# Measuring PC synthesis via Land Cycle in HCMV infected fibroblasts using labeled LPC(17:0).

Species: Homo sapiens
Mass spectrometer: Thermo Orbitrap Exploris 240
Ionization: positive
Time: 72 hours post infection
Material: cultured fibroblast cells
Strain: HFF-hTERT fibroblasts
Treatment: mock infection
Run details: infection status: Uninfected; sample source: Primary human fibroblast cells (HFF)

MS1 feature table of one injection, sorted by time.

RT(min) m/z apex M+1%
8.31 892.6574 1.3e5 -
8.31 890.6640 7.3e4 -
8.31 1295.3653 6.9e4 -
8.31 894.6279 6.5e4 -
8.31 900.6484 5.4e4 -
8.32 790.5722 3.2e5 -
8.32 845.6797 2.3e5 85
8.32 786.6362 1.8e5 -
8.32 897.6351 1.1e5 72
8.32 862.6300 7.2e4 -
8.32 851.6993 6.8e4 -
8.32 330.3053 5.6e4 -
8.32 881.6252 5.6e4 -
8.33 903.6537 4.1e5 60
8.33 757.5938 2.7e5 -
8.33 568.5347 2.4e5 38
8.33 799.6400 2.3e5 -
8.33 778.5733 2.3e5 55
8.33 325.2737 1.8e5 -
8.33 668.6188 1.7e5 44
8.33 1164.8340 1.3e5 -
8.33 920.6439 1.2e5 64
8.33 767.5590 1.2e5 -
8.33 879.6680 1.1e5 -
8.33 851.6364 1.0e5 -
8.33 971.6412 1.0e5 60
8.33 640.5876 9.9e4 -
8.33 850.6296 9.5e4 -
8.33 878.6640 9.3e4 -
8.33 1186.8141 8.8e4 -
8.33 425.1741 8.8e4 -
8.33 885.6362 8.3e4 -
8.33 800.5544 7.9e4 -
8.33 673.6501 7.2e4 -
8.33 660.5561 6.8e4 -
8.33 647.5026 6.4e4 -
8.33 965.6248 6.2e4 -
8.33 630.5578 5.2e4 -
8.33 581.5137 4.9e4 -
8.33 798.5265 4.5e4 -
8.34 582.5819 2.7e5 41
8.34 327.2896 6.9e4 -
8.34 619.4703 5.8e4 -
8.34 1039.6301 4.5e4 -
8.35 1172.8000 8.5e4 -
8.35 626.5873 4.0e4 -
8.36 996.7316 3.6e5 60
8.36 796.5854 1.5e5 -
8.36 1150.8177 1.1e5 83
8.36 793.5924 6.2e4 -
8.36 377.1960 4.4e4 -
8.36 504.3125 4.4e4 -
8.36 644.5967 4.3e4 -
8.37 770.6043 3.2e5 53
8.37 720.6505 1.9e5 50
8.37 893.6256 1.0e5 -
8.37 632.5979 8.8e4 -
8.37 426.3195 7.0e4 -
8.37 332.3209 6.0e4 -
8.37 514.3950 4.5e4 -
8.38 636.5567 3.5e5 41
8.38 786.6820 2.7e5 -
8.38 641.5122 2.0e5 55
8.38 758.6048 1.8e5 -
8.38 872.6358 5.0e4 -
8.40 597.5090 2.0e5 42
8.40 687.4779 1.8e5 36
8.40 601.5216 1.6e5 52
8.40 696.6141 1.4e5 49
8.40 648.5558 1.2e5 -
8.40 1000.7653 7.6e4 -
8.40 399.3376 7.6e4 -
8.40 795.6102 7.2e4 -
8.40 768.5613 6.2e4 -
8.40 371.1013 5.5e4 -
8.41 635.4649 3.7e5 40
8.41 636.5920 2.5e5 46
8.41 576.5716 1.9e5 -
8.41 1215.9916 1.4e5 79
8.41 616.5635 1.3e5 -
8.41 594.5823 1.1e5 42
8.41 214.2165 5.1e4 -
8.42 641.5463 2.5e5 -
8.42 649.5605 8.5e4 -
8.42 653.5118 6.7e4 -
8.43 811.6667 2.2e5 38
8.43 861.6811 9.6e4 59
8.43 737.7129 6.7e4 -
8.44 629.5873 3.5e5 34
8.44 744.5903 2.3e5 53
8.44 634.5431 1.8e5 -
8.44 822.5993 1.2e5 55
8.44 429.0887 7.7e4 -
8.44 732.6504 7.1e4 -
8.44 650.6451 5.8e4 -
8.45 774.6370 4.3e5 50
8.45 800.6169 4.1e5 -
8.45 866.6631 3.3e5 52
8.45 589.5191 2.6e5 60
8.45 313.2737 1.9e5 -
8.45 713.6812 1.6e5 55
8.45 669.5782 1.4e5 -
8.45 663.4943 1.3e5 -
8.45 796.6668 1.1e5 -
8.45 871.6947 1.0e5 -
8.45 780.6702 9.0e4 -
8.45 781.5744 7.6e4 -
8.45 591.5720 7.3e4 -
8.45 883.6941 6.9e4 -
8.45 594.5501 6.8e4 -
8.45 856.6701 6.6e4 -
8.45 788.5511 6.5e4 -
8.45 752.6579 6.4e4 -
8.45 872.7335 5.8e4 -
8.45 625.5399 5.2e4 -
8.45 521.4392 4.8e4 -
8.45 725.5859 4.7e4 -
8.45 607.5299 4.1e4 -
8.46 790.5602 1.8e5 49
8.46 666.6028 7.4e4 60
8.46 435.3219 4.2e4 -
8.47 804.5887 1.3e5 -
8.47 656.6179 1.1e5 -
8.48 620.5978 4.1e5 33
8.48 602.5872 3.9e5 49
8.48 782.6062 3.1e5 58
8.48 721.7186 1.6e5 45
8.48 628.5863 1.1e5 -
8.48 729.6703 8.6e4 -
8.48 653.5875 7.2e4 -
8.48 825.6546 5.8e4 -
8.48 747.7153 5.2e4 -
8.48 890.7444 4.7e4 -
8.48 872.6980 4.4e4 -
8.48 228.2321 4.3e4 -
8.48 341.3051 4.3e4 -
8.49 846.6798 3.2e5 -
8.49 854.6632 3.0e5 59
8.49 791.6909 1.9e5 -
8.49 800.6524 1.7e5 -
8.49 844.6680 1.3e5 -
8.49 652.6717 1.1e5 50
8.49 1152.8346 8.1e4 98
8.49 1174.8167 7.9e4 -
8.49 635.5460 7.8e4 -
8.49 678.6394 7.7e4 -
8.49 922.6589 7.6e4 -
8.49 718.6327 7.3e4 -
8.49 503.3560 6.4e4 -
8.49 967.6384 5.1e4 -
8.49 974.6606 4.5e4 -
8.49 848.6535 4.4e4 -
8.49 658.6129 4.1e4 -
8.50 905.6694 2.5e5 61
8.50 551.5511 2.3e5 41
8.50 824.6983 1.9e5 52
8.50 899.6529 7.7e4 54
8.52 763.7291 4.1e5 67
8.52 749.7134 8.3e4 -
8.52 895.6405 6.1e4 81
8.52 805.5919 5.9e4 -
8.53 684.5902 2.6e5 53
8.53 380.3524 1.1e5 -
8.53 546.3596 5.4e4 -
8.54 973.6571 8.0e4 -
8.54 732.5894 4.0e4 -
8.55 641.5878 1.7e5 -
8.55 859.6947 1.2e5 -
8.55 646.5431 1.0e5 -
8.55 579.5314 1.0e5 44
8.55 918.6736 5.3e4 -
8.55 826.5692 4.8e4 -
8.55 923.6631 4.5e4 -
8.55 793.5925 4.4e4 -
8.56 849.6808 3.7e5 63
8.56 330.3051 1.6e5 -
8.56 756.6352 1.1e5 63
8.56 725.6818 8.1e4 46
8.56 667.6037 5.1e4 -
8.56 808.6215 4.8e4 -
8.56 467.1651 4.3e4 -
8.57 332.3208 2.5e5 19
8.57 682.6345 2.4e5 56
8.57 339.2894 1.9e5 23
8.57 596.5976 1.8e5 54
8.57 687.6661 1.7e5 38
8.57 633.4859 1.4e5 -
8.57 745.6890 1.1e5 56
8.57 659.6347 1.1e5 -
8.57 595.5295 8.2e4 -
8.57 638.5172 8.2e4 -
8.57 661.5183 7.5e4 -
8.57 754.6721 6.9e4 -
8.57 616.5807 6.4e4 -
8.57 824.6528 6.1e4 -
8.57 666.5501 5.9e4 -
8.57 661.5952 5.7e4 -
8.57 621.5360 4.9e4 -
8.57 685.4989 4.8e4 -
8.58 654.6034 1.5e5 59
